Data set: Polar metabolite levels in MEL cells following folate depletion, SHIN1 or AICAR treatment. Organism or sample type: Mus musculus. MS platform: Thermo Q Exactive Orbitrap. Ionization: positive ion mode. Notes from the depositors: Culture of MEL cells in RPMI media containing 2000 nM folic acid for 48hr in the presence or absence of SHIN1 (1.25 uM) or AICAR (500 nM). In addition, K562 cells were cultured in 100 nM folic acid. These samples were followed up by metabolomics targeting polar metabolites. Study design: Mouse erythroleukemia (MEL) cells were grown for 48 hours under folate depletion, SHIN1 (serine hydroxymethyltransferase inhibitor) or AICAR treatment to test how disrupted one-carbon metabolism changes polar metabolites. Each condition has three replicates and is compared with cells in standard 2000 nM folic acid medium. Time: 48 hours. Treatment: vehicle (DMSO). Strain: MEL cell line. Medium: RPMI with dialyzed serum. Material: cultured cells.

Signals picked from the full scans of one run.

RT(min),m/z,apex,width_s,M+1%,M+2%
7.18,168.069,1.4e6,29,-,-
7.18,219.098,1.0e6,14,-,-
7.18,140.002,9.2e5,26,-,-
7.18,142.035,5.2e5,29,-,-
7.18,129.139,5.1e5,27,-,-
7.20,361.125,2.7e5,21,-,-
7.22,331.064,1.5e6,8,14,-
7.22,239.106,1.4e6,11,-,-
7.22,354.169,5.3e5,9,-,-
7.22,248.113,4.6e5,16,-,-
7.22,241.081,3.3e5,14,-,-
7.22,309.049,2.6e5,7,-,-
7.22,261.088,2.5e5,7,-,-
7.22,286.073,2.5e5,8,-,-
7.22,183.029,2.5e5,16,-,-
7.24,284.077,1.8e6,8,-,-
7.24,310.113,1.0e6,9,15,19
7.24,371.193,4.1e5,8,-,-
7.24,367.198,2.7e5,8,-,-
7.26,186.040,2.1e6,11,-,-
7.26,143.034,1.9e6,9,-,-
7.26,127.050,1.7e6,16,-,-
7.26,289.103,1.7e6,7,11,-
7.26,242.114,1.5e6,9,-,-
7.26,171.040,1.2e6,14,-,-
7.26,297.093,1.1e6,6,10,25
7.26,319.114,1.1e6,8,11,-
7.26,193.083,1.0e6,9,-,-
7.26,172.024,9.2e5,9,-,-
7.26,333.093,9.2e5,7,12,-
7.26,234.061,9.0e5,11,-,-
7.26,293.075,9.0e5,8,-,-
7.26,213.087,8.8e5,16,-,-
7.26,424.145,8.0e5,9,20,-
7.26,170.093,7.9e5,11,-,-
7.26,305.098,7.3e5,8,-,-
7.26,266.087,7.1e5,9,-,-
7.26,301.128,7.1e5,6,-,-
7.26,283.132,6.8e5,24,-,-
7.26,252.071,6.6e5,8,-,-
7.26,123.097,6.5e5,14,-,-
7.26,291.071,6.4e5,11,-,-
7.26,245.077,6.4e5,11,-,-
7.26,188.056,6.1e5,11,-,-
7.26,304.150,6.0e5,8,-,-
7.26,286.104,5.8e5,9,-,-
7.26,261.145,5.8e5,7,-,-
7.26,334.113,5.7e5,7,-,-
7.26,233.077,5.6e5,14,-,-
7.26,259.093,5.2e5,22,-,-
7.26,243.098,5.1e5,16,-,-
7.26,109.040,5.1e5,9,-,-
7.26,316.103,5.0e5,8,21,-
7.26,201.051,5.0e5,11,-,-
7.26,268.103,4.7e5,32,-,-
7.26,428.140,4.3e5,7,-,-
7.26,245.113,4.2e5,9,-,-
7.26,227.065,4.1e5,11,-,-
7.26,233.003,4.0e5,11,-,-
7.26,134.045,3.9e5,14,-,-
7.26,275.124,3.5e5,13,-,-
7.26,301.103,3.5e5,8,-,-
7.26,411.125,3.4e5,6,-,-
7.26,424.109,3.3e5,9,-,-
7.26,214.071,3.2e5,14,-,-
7.26,296.098,3.1e5,8,-,-
7.26,248.077,3.0e5,11,-,-
7.26,227.103,2.9e5,14,-,-
7.26,332.109,2.9e5,9,-,-
7.26,308.098,2.8e5,9,-,-
7.26,359.059,2.8e5,7,-,-
7.26,283.092,2.8e5,6,-,-
7.26,327.167,2.5e5,7,-,-
7.26,257.113,2.5e5,7,-,-
7.26,319.077,2.5e5,8,-,-
7.26,345.093,2.5e5,11,-,-
7.26,262.129,2.4e5,5,-,-
7.26,318.093,2.4e5,9,-,-
7.26,392.083,2.4e5,9,-,-
7.26,488.145,2.4e5,10,-,-
7.26,284.135,2.4e5,8,-,-
7.28,352.124,1.8e6,8,14,-
7.28,277.103,4.9e5,7,-,-
7.28,335.108,4.5e5,8,-,-
7.28,367.135,4.3e5,7,-,-
7.28,324.093,4.3e5,11,-,-
7.28,257.077,4.0e5,9,-,-
7.28,338.108,3.2e5,8,-,-
7.28,298.113,3.2e5,9,-,-
7.28,374.106,3.1e5,8,-,-
7.28,307.077,3.0e5,10,-,-
7.28,263.104,2.9e5,8,-,-
7.28,289.067,2.8e5,7,-,-
7.28,321.093,2.8e5,15,-,-
7.28,262.056,2.5e5,13,-,-
7.28,274.054,2.4e5,9,-,-
7.30,200.017,2.2e6,11,-,-
7.30,244.094,2.2e6,9,-,-
7.30,187.108,1.7e6,11,-,-
7.30,211.022,1.6e6,9,-,-
